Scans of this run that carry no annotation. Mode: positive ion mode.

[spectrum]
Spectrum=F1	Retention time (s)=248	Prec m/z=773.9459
   Ion m/z   Relative
=====================
   126.022         29
   337.252         20
   355.262         21
   462.268        178
   463.272         50
   480.279        999
   481.282        298
   482.281         92
   498.290        192
   499.293         58
   516.302        103
   517.303         34

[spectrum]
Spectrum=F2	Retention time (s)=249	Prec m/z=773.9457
   Ion m/z   Relative
=====================
   126.022         38
   337.250         25
   355.261         26
   462.264        220
   463.269         63
   480.275        999
   481.278        303
   482.277         87
   498.286        226
   499.289         63
   500.287         20
   516.298         79
   517.299         22

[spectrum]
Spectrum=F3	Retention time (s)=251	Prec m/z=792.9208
   Ion m/z   Relative
=====================
   126.021        157
   311.307         31
   315.159         31
   319.258         33
   337.268         46
   355.250         42
   450.255         38
   462.224         42
   462.267        274
   463.266         92
   464.271         52
   480.175         32
   480.278        999
   481.277        258
   482.244         58
   482.281         98
   483.275         65
   498.288         98
   499.296         51
   500.091         29
   502.157         29
   538.272         30

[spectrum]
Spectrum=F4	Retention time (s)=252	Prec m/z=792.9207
   Ion m/z   Relative
=====================
   126.021         66
   238.086         31
   288.133         35
   319.251         57
   325.253         39
   337.263         55
   355.265        106
   356.269         62
   462.185         31
   462.267        340
   463.267        144
   464.286         47
   480.278        999
   481.286        159
   481.847         35
   482.277         94
   483.260         59
   498.295        170
   499.295         40
   516.298         34
   538.276         33
   775.929         32

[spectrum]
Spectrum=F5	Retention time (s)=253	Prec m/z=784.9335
   Ion m/z   Relative
=====================
   126.023         73
   337.249         22
   355.262         26
   462.263        302
   463.281         46
   480.279        999
   481.280        253
   482.260         50
   483.282         21
   498.285        231
   499.298        139
   516.304         84
   517.298         53
   518.317         23
   532.297         31
   533.324         41
   538.211         23
   538.280        401
   539.288        129
   540.290         31
   541.282         27

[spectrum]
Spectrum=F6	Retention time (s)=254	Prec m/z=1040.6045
   Ion m/z   Relative
=====================
   176.152         49
   462.270         63
   480.278        999
   481.289        238
   482.281        120
   498.283        379
   499.286        107
   501.300         46
   516.304        209
   517.291        115
   518.315         74
   533.314         66
   533.354         57
   538.278        275
   539.276        132
  1013.563         48
  1014.558         63
  1031.581        724
  1032.594        282
  1033.590        204
  1034.626         69
  1035.565         46

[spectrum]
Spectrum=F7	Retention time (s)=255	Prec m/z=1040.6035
   Ion m/z   Relative
=====================
   462.252        172
   480.263        999
   481.261        233
   482.287        103
   498.284        405
   499.270        100
   516.286        360
   516.348        127
   517.283        136
   532.266        120
   532.304        132
   533.315        104
   538.223        120
   538.282        367
   539.278        125
  1031.553        667
  1031.615        300
  1032.576        279
  1032.636        214
  1032.683        167
  1033.530        229
  1033.574        185

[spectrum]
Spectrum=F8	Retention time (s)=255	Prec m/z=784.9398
   Ion m/z   Relative
=====================
   337.257         29
   355.263         67
   462.269        145
   463.271        100
   478.279         69
   480.281        999
   481.288        284
   482.178         31
   482.261         66
   482.289         79
   483.283         30
   498.286        293
   499.293        100
   500.284         44
   516.262         46
   516.303        100
   517.292         48
   517.324         44
   533.328        102
   538.283        469
   539.282         94
   540.275         41

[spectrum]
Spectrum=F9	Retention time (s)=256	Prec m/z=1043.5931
   Ion m/z   Relative
=====================
   462.266        132
   463.292         58
   464.263         54
   480.276        999
   481.260        153
   481.288        198
   482.286        160
   496.274         81
   498.283        235
   499.296        138
   516.297        328
   517.291        104
   532.289        127
   533.282         72
   538.280        236
   539.294         60
  1031.584        505
  1032.585        323
  1033.480         57
  1033.607        106
  1034.598         59
  1035.561         71

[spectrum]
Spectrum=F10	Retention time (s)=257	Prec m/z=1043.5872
   Ion m/z   Relative
=====================
   462.247         70
   480.279        999
   481.274        395
   482.273        101
   482.302        126
   498.285        441
   499.281        226
   500.266         77
   514.289         69
   516.285        365
   516.332        136
   517.313         73
   532.290        564
   533.330        123
   538.283        242
   539.273        149
   540.302         77
  1031.579        602
  1032.610        351
  1033.490         97
  1033.594        215
  1034.646         76

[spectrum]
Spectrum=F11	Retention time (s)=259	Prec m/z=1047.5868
   Ion m/z   Relative
=====================
   126.023         79
   355.263        107
   460.255         95
   462.266        243
   463.268         82
   478.262        742
   479.267        178
   480.275        999
   481.283        251
   482.266        124
   496.272        822
   497.272        228
   498.280        260
   499.292        101
   514.284        871
   515.286        161
   516.296        184
   517.296         94
   532.294        570
   533.304        178
   538.281        211
  1031.582         85

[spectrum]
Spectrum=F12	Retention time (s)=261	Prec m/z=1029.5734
   Ion m/z   Relative
=====================
   462.266         43
   478.265         62
   480.279        468
   481.279        101
   482.280         29
   496.272        999
   497.276        301
   498.283        250
   499.288         79
   514.281        359
   515.288        108
   516.295        156
   517.310         33
   532.298         23
   991.550         25
  1009.556         31
  1010.550         42
  1011.566         77
  1012.568         50
  1013.566         28
  1027.556         63
  1029.576        188

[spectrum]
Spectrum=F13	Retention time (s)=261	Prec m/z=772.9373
   Ion m/z   Relative
=====================
   126.023        117
   208.061         33
   335.231         28
   353.247         60
   460.254         86
   461.247         32
   462.266        207
   463.271         30
   464.272         34
   478.259        171
   479.269         45
   480.213         36
   480.277        763
   481.280        247
   482.279         83
   496.272        999
   497.277        305
   498.282        244
   499.291         58
   514.286        161
   515.282         44
   516.301         46

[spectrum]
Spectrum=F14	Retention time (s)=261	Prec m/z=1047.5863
   Ion m/z   Relative
=====================
   462.260         73
   478.261        218
   480.278        230
   481.281         72
   496.271        766
   497.268        219
   498.284        263
   512.279         71
   514.285        580
   515.288        282
   516.298        283
   531.307        272
   532.292        999
   533.225         77
   533.294        203
   534.295         83
   536.266        234
   537.279        117
   549.311         86
  1029.566         97
  1045.574        176
  1047.599         77

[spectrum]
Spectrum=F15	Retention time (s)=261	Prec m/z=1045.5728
   Ion m/z   Relative
=====================
   450.262         38
   460.247         43
   462.266         65
   478.198         52
   478.262        650
   479.266        176
   480.279        289
   481.285        126
   496.270        999
   497.275        271
   498.284        188
   514.163         54
   514.280        555
   515.286        256
   516.302         59
   530.281         43
   531.310         63
   532.294        390
   533.298        158
   534.283         52
   536.254        169
   537.271         80

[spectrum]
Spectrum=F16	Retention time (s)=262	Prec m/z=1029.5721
   Ion m/z   Relative
=====================
   126.021         40
   337.249         22
   353.245         28
   460.249         48
   462.266        265
   463.274         53
   464.271         28
   478.261        158
   479.268         40
   480.277        638
   481.280        156
   482.282         55
   496.272        999
   497.275        298
   498.284        245
   499.286         54
   514.284        136
   515.290         42
   516.298         58
   517.305         20

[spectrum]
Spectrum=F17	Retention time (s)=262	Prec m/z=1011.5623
   Ion m/z   Relative
=====================
   452.283         99
   462.173         54
   462.267        411
   463.268         80
   468.270         65
   469.290         55
   480.273        560
   481.282        108
   482.271         70
   496.228         65
   496.275        237
   497.288         72
   498.111         62
   498.290        999
   499.293        410
   500.284         86

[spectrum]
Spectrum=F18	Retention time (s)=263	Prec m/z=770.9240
   Ion m/z   Relative
=====================
   126.021        134
   337.256         29
   371.254         34
   460.253         66
   462.267        266
   463.270         90
   464.275         35
   478.265        192
   479.264        114
   480.278        999
   481.277        161
   482.280         46
   496.273        717
   497.276        245
   498.288        283
   499.293         69
   514.284        115
   515.285         45
   516.298        105
   517.323         41
   520.306         32
   689.155         28

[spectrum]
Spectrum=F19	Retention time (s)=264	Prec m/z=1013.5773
   Ion m/z   Relative
=====================
   126.025        177
   129.065         61
   235.068         50
   241.176         46
   460.256         66
   462.263        128
   463.272         63
   465.241         45
   478.270        201
   479.260        156
   480.277        423
   481.289         97
   482.289         83
   496.270        999
   497.278        524
   498.287        736
   499.291        101
   500.292         90
   757.427         59
   885.511         46
   886.543         85
   888.545         53

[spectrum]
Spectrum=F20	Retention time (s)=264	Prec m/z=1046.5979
   Ion m/z   Relative
=====================
   126.020         78
   335.241         52
   460.250         48
   462.262         79
   478.254        129
   480.281        196
   481.277        111
   496.169         39
   496.270        999
   497.280        281
   498.282        211
   499.293        105
   514.281        144
   516.286         51
   518.249        142
   519.263         78
   520.265         55
   536.265         73
   537.269         52
   538.264         97
   993.565         47
  1029.506         66

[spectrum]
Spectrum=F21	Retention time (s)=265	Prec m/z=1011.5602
   Ion m/z   Relative
=====================
   126.023         47
   460.253         79
   462.270         32
   463.269         33
   478.258        156
   479.268         37
   480.280        143
   481.284         43
   496.272        999
   497.278        276
   498.280        166
   499.296         55
   514.282         22
   886.567         21

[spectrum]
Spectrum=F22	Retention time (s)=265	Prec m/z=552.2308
   Ion m/z   Relative
=====================
   145.087         26
   148.064         26
   158.100         34
   160.131         29
   199.995         30
   211.165         33
   244.178         27
   353.254         43
   355.254         31
   460.220         26
   462.264         27
   463.280         28
   481.283         30
   518.232         49
   524.228         34
   524.251         40
   534.221        180
   535.223         77
   536.231        131
   537.224         42
   537.266         40
   552.228        999

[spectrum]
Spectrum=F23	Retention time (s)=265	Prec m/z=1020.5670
   Ion m/z   Relative
=====================
   480.265         57
   496.271        999
   497.276        452
   498.270        181
   499.200         29
   499.285         55
   500.292         41
   512.261         48
   514.279         34
   516.294         29
   641.314         34
   884.522         79
   885.540         44
   886.540         57
   887.588         31
   991.535         67
   993.583         70
   994.544         38
  1011.574         46
  1013.601         46

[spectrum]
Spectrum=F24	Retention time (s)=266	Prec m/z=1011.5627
   Ion m/z   Relative
=====================
   126.022        109
   317.223         25
   335.241         29
   337.256         27
   386.199         35
   460.247         65
   462.263        244
   463.275         63
   464.288         26
   468.279         38
   478.260        202
   479.268         64
   480.276        480
   481.279        108
   482.287         61
   496.272        988
   497.278        332
   498.287        999
   499.295        155
   500.284         60
   500.327         29
   512.260         31

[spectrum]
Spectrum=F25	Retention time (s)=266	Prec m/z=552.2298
   Ion m/z   Relative
=====================
   115.083         54
   131.082         47
   132.076         52
   173.136         68
   187.107         46
   225.160         46
   229.118         49
   288.131         58
   335.239         50
   409.237         74
   506.229         80
   516.200         94
   525.235         50
   534.084         44
   534.211        121
   535.225         63
   536.175        122
   536.234        433
   537.230         78
   544.240         80
   552.230        999

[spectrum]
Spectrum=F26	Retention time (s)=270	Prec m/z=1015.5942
   Ion m/z   Relative
=====================
   337.251         81
   462.267        999
   463.270        320
   464.278        162
   465.284         39
   480.277        684
   481.280        220
   482.283         63
   498.288        617
   499.291        175
   500.293         54
   516.299        267
   517.301         73
   518.302         25
  1015.601         27

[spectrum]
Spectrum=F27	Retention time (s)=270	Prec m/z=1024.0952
   Ion m/z   Relative
=====================
   462.264        202
   463.270         64
   464.272         32
   480.276        411
   481.279        100
   482.286         52
   483.271         20
   496.272         28
   498.288        753
   499.289        230
   500.292         49
   514.287         27
   516.299        999
   517.303        256
   518.300         95
   519.304         27
  1013.587         32
  1014.595         22
  1015.597        547
  1016.601        318
  1017.597        130
  1018.598         38

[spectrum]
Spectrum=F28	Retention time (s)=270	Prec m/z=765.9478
   Ion m/z   Relative
=====================
   337.252         83
   338.258         23
   462.267        999
   463.271        282
   464.276        165
   465.282         47
   480.278        714
   481.282        209
   482.282         79
   498.288        647
   499.291        191
   500.293         48
   501.289         20
   516.299        416
   517.302        125
   518.302         41

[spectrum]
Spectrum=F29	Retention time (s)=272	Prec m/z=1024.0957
   Ion m/z   Relative
=====================
   462.203         45
   462.270        279
   463.268        140
   480.286        382
   481.274        141
   482.269         92
   496.301         38
   498.288        902
   499.292        242
   500.289         94
   516.227         52
   516.300        999
   517.299        462
   518.299        215
   519.291         71
   997.613         46
   998.625         51
  1015.594        559
  1016.461         68
  1016.599        298
  1017.604         82
  1018.596         40

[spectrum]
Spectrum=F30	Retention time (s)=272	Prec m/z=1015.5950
   Ion m/z   Relative
=====================
   126.023         45
   337.252        145
   338.250         62
   446.678         30
   462.266        999
   463.273        370
   464.262        101
   466.280         28
   480.277        625
   481.224         27
   481.276        292
   482.279         84
   498.286        653
   499.292        185
   500.291         46
   516.304        298
   517.304         89
   518.293         48
  1003.675         26
  1015.604         54

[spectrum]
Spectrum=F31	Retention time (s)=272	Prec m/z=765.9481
   Ion m/z   Relative
=====================
   120.081         27
   165.075         31
   227.178         23
   337.253         69
   420.234         37
   462.268        999
   463.270        403
   464.265        120
   465.280         65
   480.205         40
   480.276        778
   481.228         24
   481.276        145
   482.288         64
   483.299         25
   498.291        660
   499.288        180
   500.279         27
   500.308         44
   516.299        538
   517.303        146
   519.297         31

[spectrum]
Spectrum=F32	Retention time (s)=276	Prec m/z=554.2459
   Ion m/z   Relative
=====================
   123.106         19
   148.012         27
   173.133         25
   337.254         24
   449.030         19
   518.225         45
   535.194         35
   536.226        108
   537.231         32
   542.977         20
   554.247        999

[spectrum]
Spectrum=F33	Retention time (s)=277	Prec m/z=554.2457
   Ion m/z   Relative
=====================
   209.121        120
   396.252        133
   500.198        159
   518.228        177
   518.275        143
   519.187        151
   534.170        118
   536.217        999
   537.228        391
   537.316        139
   538.231        202

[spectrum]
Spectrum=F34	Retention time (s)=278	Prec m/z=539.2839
   Ion m/z   Relative
=====================
   145.100         83
   148.004        999
   159.115        122
   209.130         74
   211.141         73
   255.174         76
   337.249        100
   338.254        135
   377.247         87
   395.257        237
   396.260        125
   413.263        240
   414.268         81
   462.265        119
   463.277         98
   464.258        100
   484.245        275
   485.256        102
   502.259        244
   516.188         88
   520.223         70
   520.267        198

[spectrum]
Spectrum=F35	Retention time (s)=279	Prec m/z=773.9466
   Ion m/z   Relative
=====================
   337.252         96
   338.256         24
   462.268        999
   463.272        316
   464.267        109
   465.274         21
   480.277        791
   481.282        279
   482.283         72
   498.290        755
   499.295        219
   500.293         69
   516.299        428
   517.303        140
   518.302         35

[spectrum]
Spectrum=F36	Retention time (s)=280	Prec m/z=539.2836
   Ion m/z   Relative
=====================
   148.003        999
   150.000        138
   209.131         79
   227.142        124
   227.175        104
   337.250         97
   338.245        138
   395.220         79
   395.254        442
   396.260        126
   413.271        247
   414.264        201
   462.270        169
   463.270         96
   464.277        137
   484.248        557
   485.248        141
   486.244         83
   502.262        294
   503.265        104
   520.263        153
   536.230        115

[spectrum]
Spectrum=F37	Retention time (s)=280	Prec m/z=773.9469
   Ion m/z   Relative
=====================
   337.254        134
   338.257         27
   462.276        999
   463.275        302
   464.273         98
   480.287        723
   481.198         26
   481.290        196
   482.298         56
   498.296        672
   499.299        208
   500.267         49
   500.309         75
   516.309        401
   517.309        123
   518.294         27

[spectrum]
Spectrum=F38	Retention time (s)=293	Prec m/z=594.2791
   Ion m/z   Relative
=====================
   134.069         57
   171.072         51
   208.066        122
   289.182         67
   320.253         59
   461.149         56
   462.271         52
   535.194         52
   540.247         54
   554.241         78
   558.271         82
   568.248         53
   576.271         82
   577.286         66
   578.287         57
   594.286        999

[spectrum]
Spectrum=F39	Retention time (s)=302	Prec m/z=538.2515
   Ion m/z   Relative
=====================
   148.004        165
   269.217         39
   486.297         45
   502.233        196
   518.186         34
   520.193         44
   520.248        221
   520.738         46
   521.248        120
   536.235         49
   538.248        999

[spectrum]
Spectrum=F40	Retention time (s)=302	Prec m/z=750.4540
   Ion m/z   Relative
=====================
   462.268         24
   464.283        999
   465.288        240
   466.283         91
   467.283         32
   482.289        316
   483.296        108
   484.291         43
   500.304         77

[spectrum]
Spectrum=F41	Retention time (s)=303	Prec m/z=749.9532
   Ion m/z   Relative
=====================
   339.268         24
   464.202         21
   464.282        999
   465.285        337
   466.283         88
   467.280         32
   482.292        258
   483.294         99
   484.300         29
   500.306         69

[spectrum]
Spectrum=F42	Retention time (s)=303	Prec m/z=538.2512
   Ion m/z   Relative
=====================
   123.099         26
   148.006         74
   256.216         30
   305.204         25
   367.292         24
   438.137         26
   486.277         29
   502.217         71
   503.234        122
   517.207         35
   518.203         28
   520.238        221
   521.254         99
   529.315         28
   536.202         27
   536.244         58
   538.251        999

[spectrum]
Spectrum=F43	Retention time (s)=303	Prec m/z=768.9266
   Ion m/z   Relative
=====================
   175.155         58
   276.129         26
   339.265         47
   462.199         24
   462.261         39
   464.281        999
   465.285        267
   466.278         69
   482.293        219
   483.295        123
   484.274         32
   518.334         33
   519.321         25
   522.274         94
   523.279         38
   750.908         31

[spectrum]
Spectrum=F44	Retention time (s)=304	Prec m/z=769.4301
   Ion m/z   Relative
=====================
   201.162         30
   208.070         27
   262.097         30
   276.124         29
   382.211         27
   464.282        999
   465.287        178
   466.284        156
   482.187         27
   482.283        223
   483.278         66
   500.287         66
   501.309         36
   502.312         26
   503.254         48
   504.224         26
   504.274         66
   505.211         25
   522.282        112
   523.296         33
   524.271         33
   536.246         40

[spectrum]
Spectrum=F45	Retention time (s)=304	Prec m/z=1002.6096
   Ion m/z   Relative
=====================
   464.281        999
   465.284        343
   466.281         96
   482.293        316
   483.295        115
   484.297         39
   500.302         76
   501.309         25
   999.600         22
  1000.604         20

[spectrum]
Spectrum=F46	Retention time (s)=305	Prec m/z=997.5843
   Ion m/z   Relative
=====================
   462.265         24
   464.282        999
   465.286        248
   466.285         60
   482.293        358
   483.294         82
   484.293         24
   500.306         79
   501.311         24

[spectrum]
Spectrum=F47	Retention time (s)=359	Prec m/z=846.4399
   Ion m/z   Relative
=====================
   119.085        966
   120.088        106
   129.057         22
   135.080        291
   136.082         21
   147.065         57
   281.141        342
   282.143         59
   295.119         33
   397.208         26
   415.213        999
   416.218        247
   417.221         54
   437.193        189

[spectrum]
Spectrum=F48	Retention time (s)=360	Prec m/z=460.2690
   Ion m/z   Relative
=====================
    92.058         50
    95.970         56
    98.972         48
   107.052         58
   107.085        210
   111.039        103
   119.086        999
   120.089        190
   121.100         59
   133.105         49
   135.081        594
   173.088         49
   268.945         60
   278.995         52

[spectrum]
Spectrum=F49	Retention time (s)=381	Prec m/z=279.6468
   Ion m/z   Relative
=====================
    86.094        215
    98.982        108
   104.094         79
   104.105         72
   112.991        125
   118.921         71
   124.999        375
   136.931        120
   161.013         61
   162.945         76
   166.062        125
   172.949         98
   181.025        223
   184.073        999
   187.030         59
   189.041         89
   190.963         51
   198.969        265
   211.971         46
   216.977        189
   228.973         51
   240.097        185

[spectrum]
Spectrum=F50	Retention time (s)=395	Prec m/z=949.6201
   Ion m/z   Relative
=====================
   104.107         49
   184.074        999
   185.079        142
   313.273        138
   314.273         40
   436.261         46
   437.214         64
   454.247         47
   454.296        110
   455.279         40
   480.182         42
   496.283         68
   496.339        734
   497.349        166
   498.245         69
   526.061         50
   795.143         49

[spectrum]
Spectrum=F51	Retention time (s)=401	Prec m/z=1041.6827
   Ion m/z   Relative
=====================
   104.106        161
   184.072        135
   478.313         25
   496.340        999
   497.343        242
   498.347         58
   510.342         23
   518.317        250
   519.316         29
   520.338         22
   546.354        569
   547.357        188
  1041.682        243

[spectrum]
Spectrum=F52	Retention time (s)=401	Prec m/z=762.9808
   Ion m/z   Relative
=====================
   104.107        999
   105.108         61
   106.114         36
   184.071        506
   185.082         85
   478.332         50
   496.342         96
   497.344         85
   518.314        445
   519.309         56
   519.350         43
   760.573        165
   762.980        136

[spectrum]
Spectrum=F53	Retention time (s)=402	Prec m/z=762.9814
   Ion m/z   Relative
=====================
   104.106        546
   184.071        999
   185.073         85
   496.335         85
   497.346         83
   510.349         54
   518.317        228
   519.331         69
   520.335         69
   760.575         72

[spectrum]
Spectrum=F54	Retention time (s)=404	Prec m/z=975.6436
   Ion m/z   Relative
=====================
   104.107        111
   162.003         43
   184.073        270
   478.321         65
   496.341        999
   497.342        247
   498.345         71
   544.351         47
   941.605         52

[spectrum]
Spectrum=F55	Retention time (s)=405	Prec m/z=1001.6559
   Ion m/z   Relative
=====================
   184.026         76
   184.072        760
   293.977         61
   339.192         54
   348.181         57
   480.293        117
   481.301        105
   496.313         68
   518.353         56
   519.344         81
   522.356        999
   523.361        358
   544.297         53

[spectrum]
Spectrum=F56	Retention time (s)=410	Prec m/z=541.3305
   Ion m/z   Relative
=====================
   104.069         29
   104.105        999
   105.109         57
   135.123         25
   184.072        116
   240.097         56
   314.066         33
   339.286        126
   419.197         27
   441.263         27
   475.215         39
   485.139         28
   485.175         50
   485.265        964
   486.241         31
   486.270         67
   501.238         70
   504.284         31
   504.349        123
   511.796         26
   524.156         29
   541.338         27

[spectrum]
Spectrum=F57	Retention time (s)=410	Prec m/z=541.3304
   Ion m/z   Relative
=====================
    86.094         42
   104.107        999
   105.108         54
   146.967         26
   146.985         24
   184.074         98
   185.078         27
   240.096         54
   321.168         26
   339.197         24
   339.284        122
   457.196         20
   475.169         23
   475.208         31
   485.261        886
   486.265         63
   493.218         23
   501.228         46
   504.342        138
   505.359         31
   511.764         21

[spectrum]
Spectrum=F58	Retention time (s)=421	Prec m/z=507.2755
   Ion m/z   Relative
=====================
    86.095         48
   104.106        315
   119.081         27
   124.996        112
   149.095         32
   166.026         24
   166.054         56
   179.007         26
   184.076        999
   185.080         39
   223.156         29
   227.027         34
   258.116         34
   319.976         24
   327.286         31
   347.111         28

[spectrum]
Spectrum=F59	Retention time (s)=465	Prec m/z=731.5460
   Ion m/z   Relative
=====================
   184.074        696
   185.075         26
   377.266        999
   378.270        220
   379.272         36

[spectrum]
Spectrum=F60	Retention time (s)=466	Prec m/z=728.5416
   Ion m/z   Relative
=====================
   184.074        999
   357.272         44
   360.262         46
   377.267        321
   378.281         44
   401.264         96
   585.535         31
   586.370         30
   586.540         43
   600.511         29

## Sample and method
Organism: Mus musculus
MS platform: maXis
Preparation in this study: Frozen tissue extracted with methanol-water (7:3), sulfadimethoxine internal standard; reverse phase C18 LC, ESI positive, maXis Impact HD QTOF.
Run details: material: gall bladder; extract: methanol-water (7:3); method: C18 reverse phase, ESI positive, maXis Impact HD; treatment: gavage of Tyrosocholic acid; background: antibiotic treated (ampicillin, vancomycin, neomycin, metronidazole); health: healthy
Study: Antibiotic Mice All Tissue
Tags: Antibiotics, Bile Acids, Mice tissue
